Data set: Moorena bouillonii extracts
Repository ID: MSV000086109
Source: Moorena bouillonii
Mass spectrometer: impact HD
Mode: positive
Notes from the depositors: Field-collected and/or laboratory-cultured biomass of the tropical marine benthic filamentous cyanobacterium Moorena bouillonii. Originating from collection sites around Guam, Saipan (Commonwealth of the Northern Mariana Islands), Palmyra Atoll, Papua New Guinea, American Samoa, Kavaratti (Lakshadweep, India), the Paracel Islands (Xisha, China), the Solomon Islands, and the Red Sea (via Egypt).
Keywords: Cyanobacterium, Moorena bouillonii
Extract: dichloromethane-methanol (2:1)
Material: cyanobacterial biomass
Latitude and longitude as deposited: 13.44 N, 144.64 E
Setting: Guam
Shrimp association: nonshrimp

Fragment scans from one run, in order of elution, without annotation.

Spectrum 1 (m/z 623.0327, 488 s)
289.933 = 9,
331.945 = 10,
351.953 = 8,
353.950 = 5,
373.957 = 6,
393.964 = 21,
413.971 = 13,
415.964 = 14,
455.981 = 16,
457.978 = 6,
475.990 = 17,
477.987 = 33,
540.005 = 89,
541.007 = 8,
558.014 = 23,
619.590 = 6,
620.582 = 15,
623.031 = 100

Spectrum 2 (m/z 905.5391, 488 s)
520.247 = 2,
521.247 = 2,
567.215 = 43,
568.219 = 19,
569.216 = 13,
570.219 = 6,
575.270 = 6,
576.267 = 3,
591.263 = 4,
595.216 = 3,
607.257 = 2,
625.257 = 3,
626.228 = 36,
627.237 = 100,
628.238 = 52,
629.236 = 45,
630.239 = 14,
661.302 = 6,
662.311 = 5,
902.586 = 2,
903.565 = 14,
905.538 = 76

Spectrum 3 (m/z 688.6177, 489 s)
155.027 = 1,
168.037 = 1,
169.044 = 3,
171.042 = 1,
225.112 = 2,
330.306 = 1,
352.264 = 1,
378.284 = 1,
406.319 = 2,
420.336 = 1,
600.528 = 5,
601.533 = 2,
602.530 = 2,
618.539 = 3,
619.541 = 1,
620.540 = 1,
685.437 = 5,
685.667 = 1,
686.438 = 3,
686.603 = 1,
686.661 = 1,
688.618 = 100

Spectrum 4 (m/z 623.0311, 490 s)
125.965 = 5,
287.939 = 4,
289.931 = 4,
331.944 = 12,
333.938 = 5,
351.951 = 6,
353.945 = 4,
393.964 = 21,
413.972 = 9,
415.967 = 14,
455.983 = 21,
457.980 = 4,
475.992 = 21,
477.986 = 32,
478.989 = 5,
501.497 = 6,
540.004 = 82,
541.009 = 13,
558.014 = 26,
619.590 = 10,
620.610 = 26,
623.032 = 100

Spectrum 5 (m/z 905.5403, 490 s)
515.246 = 3,
520.242 = 3,
567.215 = 39,
568.220 = 13,
569.211 = 13,
570.219 = 3,
575.263 = 9,
576.258 = 6,
606.288 = 3,
625.264 = 2,
626.230 = 29,
627.237 = 100,
628.239 = 47,
629.236 = 40,
630.239 = 15,
631.251 = 3,
661.300 = 15,
662.309 = 8,
885.552 = 3,
902.557 = 3,
903.569 = 12,
905.539 = 52

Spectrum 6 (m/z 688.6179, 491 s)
155.027 = 1,
168.038 = 2,
169.045 = 2,
225.112 = 2,
330.306 = 1,
378.285 = 1,
406.318 = 1,
408.316 = 1,
420.328 = 1,
422.346 = 1,
600.526 = 4,
601.529 = 2,
602.524 = 1,
618.539 = 3,
619.542 = 1,
620.535 = 1,
685.436 = 2,
685.665 = 1,
686.441 = 1,
686.609 = 1,
686.674 = 1,
688.618 = 100

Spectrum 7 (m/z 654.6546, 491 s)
105.044 = 1,
121.063 = 1,
134.071 = 3,
135.080 = 1,
191.146 = 1,
283.253 = 4,
284.256 = 2,
311.285 = 1,
312.289 = 1,
319.252 = 3,
370.319 = 1,
372.354 = 3,
584.576 = 2,
638.602 = 2,
651.435 = 1,
651.496 = 6,
651.582 = 3,
651.639 = 1,
652.496 = 4,
652.570 = 5,
652.643 = 5,
654.654 = 100

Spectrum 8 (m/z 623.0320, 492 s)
289.931 = 7,
290.915 = 4,
331.947 = 6,
351.955 = 6,
373.957 = 5,
393.964 = 17,
413.971 = 10,
415.967 = 11,
455.984 = 13,
475.989 = 18,
477.986 = 29,
501.498 = 7,
540.005 = 73,
541.005 = 11,
558.017 = 22,
559.013 = 5,
619.586 = 6,
620.579 = 15,
620.609 = 18,
621.434 = 5,
621.486 = 4,
623.032 = 100

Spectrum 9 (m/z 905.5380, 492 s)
515.242 = 5,
520.244 = 5,
567.213 = 30,
568.220 = 10,
569.216 = 12,
570.215 = 4,
575.261 = 14,
576.263 = 5,
591.267 = 4,
606.284 = 5,
626.227 = 26,
627.238 = 100,
628.240 = 42,
629.235 = 29,
630.238 = 12,
661.300 = 17,
662.309 = 10,
885.562 = 5,
886.565 = 6,
902.548 = 4,
903.567 = 15,
905.539 = 42

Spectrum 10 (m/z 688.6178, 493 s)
155.028 = 1,
168.036 = 2,
169.044 = 2,
210.084 = 1,
225.112 = 2,
330.306 = 1,
352.268 = 1,
406.316 = 2,
420.332 = 1,
600.526 = 4,
601.530 = 2,
602.526 = 2,
603.528 = 1,
618.537 = 3,
619.539 = 1,
620.540 = 1,
685.439 = 1,
685.672 = 1,
686.443 = 1,
686.609 = 1,
686.673 = 1,
688.617 = 100

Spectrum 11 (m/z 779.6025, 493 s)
111.089 = 5,
123.016 = 3,
173.116 = 4,
199.039 = 28,
200.043 = 4,
237.166 = 3,
413.243 = 11,
471.395 = 3,
531.236 = 4,
565.407 = 100,
566.410 = 26,
638.793 = 5,
721.540 = 3,
775.722 = 6,
776.554 = 10,
776.654 = 5,
776.729 = 11,
777.504 = 5,
777.572 = 10,
777.635 = 5,
777.710 = 5,
779.603 = 96

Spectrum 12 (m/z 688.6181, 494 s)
155.027 = 1,
168.037 = 1,
169.045 = 1,
225.113 = 2,
330.305 = 1,
350.253 = 1,
406.317 = 1,
407.319 = 1,
420.333 = 1,
422.346 = 1,
600.527 = 4,
601.531 = 2,
602.529 = 2,
618.536 = 2,
619.541 = 1,
620.540 = 1,
685.441 = 1,
685.678 = 1,
686.438 = 1,
686.608 = 1,
686.673 = 1,
688.618 = 100

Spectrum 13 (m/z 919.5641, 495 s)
477.264 = 12,
491.240 = 8,
506.265 = 11,
518.228 = 8,
535.246 = 8,
536.238 = 8,
563.262 = 17,
564.264 = 8,
578.288 = 35,
579.290 = 12,
591.260 = 25,
592.267 = 9,
604.271 = 9,
609.269 = 10,
622.279 = 23,
623.279 = 12,
625.221 = 22,
643.232 = 17,
901.551 = 26,
902.555 = 21,
903.559 = 9,
919.560 = 100

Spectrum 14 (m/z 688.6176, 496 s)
155.028 = 1,
168.036 = 1,
169.044 = 2,
225.112 = 2,
227.111 = 1,
294.187 = 1,
330.306 = 2,
350.253 = 1,
352.269 = 1,
406.320 = 1,
420.332 = 1,
600.527 = 4,
601.529 = 2,
602.526 = 2,
618.537 = 3,
619.543 = 1,
620.536 = 1,
685.437 = 1,
685.673 = 1,
686.605 = 1,
686.678 = 1,
688.617 = 100

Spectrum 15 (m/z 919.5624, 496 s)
477.262 = 14,
506.264 = 11,
518.228 = 13,
535.233 = 8,
536.243 = 14,
563.264 = 18,
578.290 = 47,
579.289 = 16,
591.260 = 28,
592.263 = 14,
604.273 = 12,
622.284 = 20,
623.286 = 13,
625.222 = 22,
626.222 = 8,
643.234 = 18,
651.284 = 9,
677.298 = 9,
901.550 = 26,
902.555 = 19,
903.557 = 11,
919.562 = 100

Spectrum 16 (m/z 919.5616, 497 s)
477.261 = 11,
491.239 = 8,
506.261 = 12,
518.235 = 11,
563.263 = 20,
578.290 = 42,
579.292 = 14,
591.261 = 37,
592.261 = 13,
604.265 = 14,
609.264 = 8,
622.280 = 29,
623.281 = 11,
625.220 = 24,
626.224 = 12,
643.233 = 20,
651.284 = 8,
677.298 = 9,
901.555 = 17,
902.555 = 19,
903.555 = 10,
919.560 = 100

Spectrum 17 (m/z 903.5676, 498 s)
460.221 = 12,
492.247 = 14,
519.235 = 17,
520.244 = 50,
521.245 = 16,
548.280 = 11,
567.214 = 9,
575.264 = 15,
593.276 = 12,
604.268 = 14,
606.284 = 49,
607.290 = 16,
626.229 = 17,
627.236 = 81,
628.237 = 32,
629.237 = 18,
635.288 = 10,
885.550 = 10,
886.564 = 20,
887.567 = 10,
901.551 = 13,
903.567 = 100

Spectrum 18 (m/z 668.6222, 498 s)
97.073 = 4,
105.040 = 3,
116.025 = 5,
125.069 = 4,
135.092 = 4,
148.088 = 5,
162.067 = 3,
283.251 = 77,
284.254 = 27,
308.283 = 7,
311.284 = 100,
312.289 = 27,
380.385 = 5,
381.383 = 4,
384.324 = 6,
398.378 = 4,
444.453 = 5,
665.529 = 7,
665.624 = 11,
666.507 = 18,
666.652 = 82,
668.625 = 53

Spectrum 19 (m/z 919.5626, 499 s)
477.259 = 12,
491.243 = 13,
506.263 = 9,
535.236 = 9,
536.241 = 9,
563.264 = 21,
578.289 = 39,
579.289 = 16,
591.260 = 56,
592.264 = 22,
609.271 = 9,
622.279 = 29,
623.281 = 15,
625.219 = 40,
626.225 = 15,
643.230 = 35,
644.232 = 12,
651.284 = 9,
677.296 = 14,
901.555 = 18,
902.550 = 20,
919.562 = 100

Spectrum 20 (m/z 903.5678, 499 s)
460.221 = 8,
492.250 = 12,
519.239 = 18,
520.244 = 46,
521.248 = 20,
548.278 = 8,
575.262 = 12,
593.274 = 8,
604.271 = 7,
605.274 = 6,
606.284 = 52,
607.285 = 22,
626.233 = 9,
627.237 = 48,
628.238 = 17,
629.237 = 10,
635.288 = 9,
885.563 = 10,
886.565 = 16,
887.569 = 8,
901.552 = 8,
903.566 = 100

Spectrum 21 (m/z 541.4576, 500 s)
162.069 = 4,
223.076 = 4,
256.248 = 8,
283.269 = 6,
472.484 = 4,
538.494 = 10,
539.391 = 4,
539.446 = 5,
539.525 = 5,
541.458 = 100

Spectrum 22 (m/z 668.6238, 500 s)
97.074 = 4,
105.040 = 5,
148.089 = 4,
164.087 = 3,
207.145 = 4,
283.251 = 100,
284.256 = 20,
295.132 = 3,
308.288 = 4,
311.283 = 99,
312.289 = 19,
384.351 = 5,
398.369 = 4,
430.316 = 4,
650.546 = 4,
665.546 = 6,
665.593 = 11,
666.498 = 19,
666.549 = 15,
666.597 = 24,
666.659 = 55,
668.624 = 59

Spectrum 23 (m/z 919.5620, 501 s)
477.257 = 12,
506.264 = 13,
535.266 = 9,
536.239 = 11,
563.264 = 15,
578.288 = 33,
579.287 = 14,
591.260 = 68,
592.263 = 34,
604.268 = 13,
622.278 = 29,
625.221 = 56,
626.223 = 24,
627.218 = 15,
643.231 = 41,
644.229 = 13,
677.295 = 24,
678.302 = 10,
901.551 = 26,
902.555 = 14,
903.548 = 10,
919.562 = 100

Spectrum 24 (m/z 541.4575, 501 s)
123.014 = 3,
255.106 = 2,
277.133 = 2,
282.264 = 2,
295.142 = 3,
311.285 = 4,
502.342 = 2,
502.455 = 2,
538.484 = 5,
539.488 = 6,
541.457 = 100

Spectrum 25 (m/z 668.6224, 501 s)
130.100 = 6,
134.072 = 5,
148.088 = 5,
163.052 = 4,
221.061 = 4,
283.253 = 97,
284.254 = 14,
285.260 = 5,
297.270 = 4,
311.285 = 100,
312.287 = 18,
470.432 = 4,
585.561 = 4,
652.617 = 5,
665.515 = 6,
665.559 = 7,
665.634 = 9,
666.456 = 6,
666.525 = 20,
666.585 = 20,
666.655 = 76,
668.627 = 53

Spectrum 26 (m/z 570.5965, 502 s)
90.062 = 1,
121.077 = 2,
123.018 = 1,
162.077 = 2,
289.174 = 2,
311.284 = 2,
317.238 = 2,
333.202 = 1,
483.387 = 2,
502.492 = 2,
544.575 = 2,
567.478 = 6,
567.563 = 2,
567.629 = 2,
568.334 = 2,
568.479 = 7,
568.574 = 8,
570.596 = 100

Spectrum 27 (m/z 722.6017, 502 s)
103.026 = 1,
104.033 = 6,
105.041 = 14,
106.044 = 1,
155.026 = 1,
259.100 = 2,
350.372 = 1,
420.365 = 1,
470.315 = 1,
600.527 = 7,
601.529 = 4,
602.524 = 2,
603.529 = 1,
618.542 = 1,
719.555 = 1,
719.677 = 1,
720.587 = 2,
720.669 = 1,
722.602 = 100

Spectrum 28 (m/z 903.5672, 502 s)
460.221 = 12,
492.248 = 17,
493.250 = 7,
519.236 = 22,
520.244 = 53,
521.249 = 20,
548.275 = 13,
575.263 = 15,
576.267 = 8,
593.272 = 9,
606.284 = 55,
607.286 = 22,
627.236 = 31,
628.239 = 13,
629.238 = 8,
635.287 = 10,
661.304 = 11,
885.556 = 8,
886.563 = 21,
887.568 = 10,
901.556 = 7,
903.567 = 100

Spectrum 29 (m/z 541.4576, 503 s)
105.043 = 2,
181.065 = 2,
283.275 = 2,
284.281 = 2,
311.287 = 4,
472.489 = 4,
538.485 = 4,
539.277 = 2,
539.400 = 3,
539.475 = 3,
541.457 = 100

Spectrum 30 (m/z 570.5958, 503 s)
105.045 = 2,
123.017 = 1,
181.067 = 2,
289.169 = 1,
317.236 = 4,
483.386 = 2,
502.498 = 1,
530.498 = 2,
567.476 = 7,
568.336 = 2,
568.481 = 7,
568.577 = 9,
570.596 = 100
